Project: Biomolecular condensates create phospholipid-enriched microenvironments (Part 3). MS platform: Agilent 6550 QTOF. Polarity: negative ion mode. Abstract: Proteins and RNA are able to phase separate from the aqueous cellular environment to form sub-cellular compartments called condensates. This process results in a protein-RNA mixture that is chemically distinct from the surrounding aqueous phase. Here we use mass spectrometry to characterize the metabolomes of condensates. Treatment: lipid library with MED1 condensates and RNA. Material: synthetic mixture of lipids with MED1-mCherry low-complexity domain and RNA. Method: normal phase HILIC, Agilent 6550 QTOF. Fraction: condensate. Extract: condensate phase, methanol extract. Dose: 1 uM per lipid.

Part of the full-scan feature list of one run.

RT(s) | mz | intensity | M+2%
555 | 396.865 | 1.2e4 | -
555 | 238.983 | 1.1e4 | -
555 | 447.026 | 1.1e4 | -
555 | 61.018 | 1.0e4 | -
555 | 412.826 | 9.7e3 | -
555 | 250.001 | 9.5e3 | -
555 | 236.105 | 8.3e3 | -
555 | 313.899 | 8.0e3 | -
556 | 331.026 | 4.3e4 | -
556 | 312.900 | 4.2e4 | -
556 | 313.063 | 3.7e4 | -
556 | 387.024 | 3.4e4 | -
556 | 208.935 | 2.9e4 | -
556 | 430.835 | 2.7e4 | -
556 | 345.042 | 2.5e4 | -
556 | 247.940 | 2.5e4 | -
556 | 287.088 | 1.9e4 | -
556 | 237.113 | 1.8e4 | -
556 | 467.140 | 1.4e4 | -
556 | 260.957 | 1.4e4 | -
557 | 229.072 | 4.0e4 | -
557 | 162.077 | 2.2e4 | -
558 | 104.035 | 2.7e4 | -
567 | 1120.516 | 4.5e4 | -
568 | 407.025 | 2.9e4 | -
568 | 770.384 | 2.7e4 | -
570 | 384.689 | 3.8e4 | -
572 | 589.160 | 3.9e4 | -
573 | 217.083 | 2.6e4 | -
575 | 251.129 | 2.8e4 | -
575 | 575.144 | 2.3e4 | -
576 | 94.981 | 2.5e4 | -
576 | 241.217 | 2.4e4 | -
576 | 176.935 | 2.2e4 | -
578 | 170.082 | 3.5e4 | -
578 | 247.094 | 3.2e4 | -
578 | 344.039 | 2.3e4 | -
578 | 190.035 | 2.2e4 | -
578 | 157.123 | 2.1e4 | -
579 | 605.157 | 4.2e4 | -
579 | 619.171 | 3.6e4 | -
579 | 277.181 | 3.6e4 | -
579 | 131.035 | 3.1e4 | -
579 | 162.983 | 2.6e4 | -
579 | 284.268 | 2.6e4 | -
579 | 61.988 | 2.5e4 | -
579 | 252.915 | 2.4e4 | -
579 | 199.171 | 2.3e4 | -
579 | 215.015 | 2.3e4 | -
579 | 256.236 | 2.3e4 | -
579 | 132.031 | 2.2e4 | -
579 | 351.220 | 2.0e4 | -
580 | 174.041 | 3.0e4 | -
580 | 293.891 | 2.7e4 | -
580 | 207.139 | 2.5e4 | -
580 | 379.252 | 2.4e4 | -
580 | 171.139 | 2.3e4 | -
580 | 123.043 | 2.2e4 | -
581 | 154.948 | 2.5e4 | -
581 | 94.994 | 2.5e4 | -
581 | 373.009 | 2.1e4 | -
582 | 269.249 | 3.0e4 | -
582 | 252.015 | 2.9e4 | -
582 | 185.057 | 2.4e4 | -
583 | 161.021 | 2.7e4 | -
583 | 138.986 | 2.3e4 | -
583 | 242.988 | 2.1e4 | -
586 | 144.547 | 3.6e4 | -
589 | 350.065 | 4.2e4 | -
589 | 369.069 | 2.8e4 | -
592 | 634.126 | 4.0e4 | -
592 | 785.431 | 2.1e4 | -
593 | 635.113 | 3.6e4 | -
594 | 392.213 | 3.0e4 | -
595 | 390.068 | 3.6e4 | -
596 | 358.021 | 3.2e4 | -
596 | 242.987 | 2.0e4 | -
597 | 284.268 | 2.5e4 | -
597 | 465.035 | 2.4e4 | -
598 | 98.965 | 4.6e4 | -
598 | 447.029 | 4.2e4 | -
598 | 157.123 | 2.3e4 | -
598 | 138.986 | 2.2e4 | -
599 | 288.998 | 3.3e4 | -
599 | 131.035 | 3.1e4 | -
599 | 256.236 | 2.1e4 | -
599 | 127.076 | 2.1e4 | -
599 | 156.003 | 2.0e4 | -
599 | 234.994 | 1.6e4 | -
600 | 327.081 | 4.3e4 | -
600 | 170.082 | 3.5e4 | -
600 | 94.981 | 2.6e4 | -
600 | 207.139 | 2.4e4 | -
600 | 94.994 | 2.3e4 | -
600 | 384.077 | 2.3e4 | -
600 | 132.031 | 1.9e4 | -
600 | 253.001 | 1.8e4 | -
600 | 407.021 | 1.8e4 | -
600 | 143.108 | 1.7e4 | -
600 | 612.207 | 1.7e4 | -
